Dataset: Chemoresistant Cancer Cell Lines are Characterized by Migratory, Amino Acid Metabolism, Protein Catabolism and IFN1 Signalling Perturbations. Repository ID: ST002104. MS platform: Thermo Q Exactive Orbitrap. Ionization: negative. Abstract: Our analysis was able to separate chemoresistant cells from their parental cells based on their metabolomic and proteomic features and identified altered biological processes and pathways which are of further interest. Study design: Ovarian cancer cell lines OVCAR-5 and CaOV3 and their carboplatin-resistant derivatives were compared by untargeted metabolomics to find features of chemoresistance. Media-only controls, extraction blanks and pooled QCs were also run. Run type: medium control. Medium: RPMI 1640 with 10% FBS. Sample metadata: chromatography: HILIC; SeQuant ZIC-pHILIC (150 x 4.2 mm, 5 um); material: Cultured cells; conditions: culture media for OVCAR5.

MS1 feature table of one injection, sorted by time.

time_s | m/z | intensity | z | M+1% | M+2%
1839 | 421.5917 | 2.1e5 | - | - | -
1839 | 143.0347 | 2.1e5 | - | - | -
1839 | 381.2024 | 2.1e5 | - | - | -
1840 | 212.8107 | 2.6e5 | - | - | -
1840 | 177.0918 | 2.1e5 | - | - | -
1843 | 320.7614 | 2.6e5 | - | - | -
1843 | 741.5009 | 2.5e5 | - | - | -
1844 | 567.5570 | 2.7e5 | - | - | -
1846 | 559.5643 | 2.3e5 | - | - | -
1846 | 549.2710 | 2.1e5 | - | - | -
1846 | 221.8618 | 2.0e5 | - | - | -
1847 | 223.7753 | 2.6e5 | - | - | -
1847 | 163.8817 | 2.1e5 | - | - | -
1847 | 473.6317 | 2.0e5 | - | - | -
1847 | 388.7283 | 2.0e5 | - | - | -
1850 | 321.7577 | 3.4e5 | - | - | -
1850 | 512.4878 | 2.5e5 | - | - | -
1850 | 409.6547 | 2.2e5 | - | - | -
1851 | 215.8359 | 2.1e5 | - | - | -
1852 | 232.8024 | 3.3e5 | - | - | -
1852 | 232.7187 | 2.8e5 | - | - | -
1852 | 475.6301 | 2.7e5 | - | - | -
1852 | 208.8336 | 2.6e5 | - | - | -
1852 | 549.2700 | 2.2e5 | - | - | -
1853 | 624.3565 | 3.8e5 | - | - | -
1853 | 317.7292 | 3.5e5 | - | - | -
1853 | 416.6217 | 3.4e5 | - | - | -
1856 | 205.8667 | 4.0e5 | - | - | -
1856 | 416.5878 | 2.4e5 | - | - | -
1856 | 310.7138 | 2.1e5 | - | - | -
1856 | 168.0498 | 2.0e5 | - | - | -
1857 | 741.5011 | 3.1e5 | - | - | -
1857 | 235.1698 | 2.0e5 | - | - | -
1858 | 218.8582 | 2.7e5 | - | - | -
1861 | 239.8186 | 3.0e5 | - | - | -
1862 | 406.6607 | 2.2e5 | - | - | -
1862 | 123.8973 | 2.1e5 | - | - | -
1864 | 512.4877 | 2.9e5 | - | - | -
1864 | 309.1728 | 2.7e5 | - | - | -
1864 | 567.5560 | 2.3e5 | - | - | -
1864 | 408.6919 | 2.3e5 | - | - | -
1865 | 221.8616 | 2.1e5 | - | - | -
1866 | 332.6383 | 2.5e5 | - | - | -
1866 | 398.6550 | 2.2e5 | - | - | -
1866 | 473.6313 | 2.0e5 | - | - | -
1866 | 214.7866 | 2.0e5 | - | - | -
1867 | 390.7001 | 2.0e5 | - | - | -
1867 | 202.8994 | 2.0e5 | - | - | -
1868 | 219.8635 | 2.1e5 | - | - | -
1868 | 409.6542 | 2.1e5 | - | - | -
1868 | 118.9013 | 2.0e5 | - | - | -
1869 | 132.8636 | 4.5e5 | - | - | -
1869 | 317.7615 | 2.3e5 | - | - | -
1870 | 203.8536 | 2.8e5 | - | - | -
1871 | 292.7326 | 2.6e5 | - | - | -
1871 | 134.8830 | 1.9e5 | - | - | -
1872 | 205.8518 | 2.9e5 | - | - | -
1872 | 381.2025 | 2.6e5 | - | - | -
1872 | 232.8070 | 2.3e5 | - | - | -
1872 | 123.8974 | 2.2e5 | - | - | -
1873 | 320.7611 | 2.8e5 | - | - | -
1873 | 169.0979 | 2.4e5 | - | - | -
1874 | 741.5002 | 3.3e5 | - | - | -
1874 | 238.1080 | 2.5e5 | - | - | -
1875 | 232.7440 | 3.0e5 | - | - | -
1876 | 298.7431 | 2.5e5 | - | - | -
1876 | 416.5879 | 2.1e5 | - | - | -
1877 | 512.4877 | 2.9e5 | - | - | -
1877 | 163.8818 | 2.0e5 | - | - | -
1880 | 203.8536 | 2.6e5 | - | - | -
1882 | 317.7291 | 3.2e5 | - | - | -
1882 | 296.7801 | 2.9e5 | - | - | -
1882 | 219.1750 | 2.9e5 | - | - | -
1882 | 549.2700 | 2.8e5 | - | - | -
1882 | 132.8490 | 2.2e5 | - | - | -
1883 | 473.6318 | 2.4e5 | - | - | -
1883 | 510.4895 | 1.9e5 | - | - | -
1884 | 134.8819 | 2.1e5 | - | - | -
1885 | 123.8972 | 2.6e5 | - | - | -
1885 | 214.7865 | 2.0e5 | - | - | -
1886 | 232.8020 | 3.1e5 | - | - | -
1886 | 232.7321 | 2.5e5 | - | - | -
1886 | 187.8390 | 2.2e5 | - | - | -
1887 | 652.4925 | 2.1e5 | - | - | -
1888 | 234.7992 | 2.4e5 | - | - | -
1890 | 320.7617 | 2.5e5 | - | - | -
1890 | 218.8582 | 2.4e5 | - | - | -
1890 | 292.7326 | 2.0e5 | - | - | -
1892 | 132.8635 | 5.0e5 | - | - | -
1892 | 294.7987 | 2.8e5 | - | - | -
1892 | 324.7563 | 2.1e5 | - | - | -
1893 | 232.7391 | 4.3e5 | - | - | -
1894 | 221.8618 | 2.1e5 | - | - | -
1896 | 171.1024 | 2.1e5 | - | - | -
1897 | 409.6543 | 2.5e5 | - | - | -
1897 | 390.6999 | 2.1e5 | - | - | -
1897 | 388.6954 | 2.5e5 | - | - | -
1898 | 365.7308 | 2.1e5 | - | - | -
1899 | 212.8446 | 2.6e5 | - | - | -
1900 | 123.8969 | 2.7e5 | - | - | -
1900 | 225.1492 | 2.0e5 | - | - | -
1903 | 208.8333 | 2.4e5 | - | - | -
1903 | 416.5871 | 2.3e5 | - | - | -
1904 | 134.8831 | 2.0e5 | - | - | -
1906 | 232.7392 | 5.3e5 | - | - | -
1907 | 168.0497 | 2.0e5 | - | - | -
1908 | 163.8817 | 2.2e5 | - | - | -
1909 | 652.4913 | 2.1e5 | - | - | -
1910 | 332.6383 | 2.6e5 | - | - | -
1910 | 390.6657 | 2.3e5 | - | - | -
1911 | 171.1024 | 2.0e5 | - | - | -
1912 | 203.8537 | 2.3e5 | - | - | -
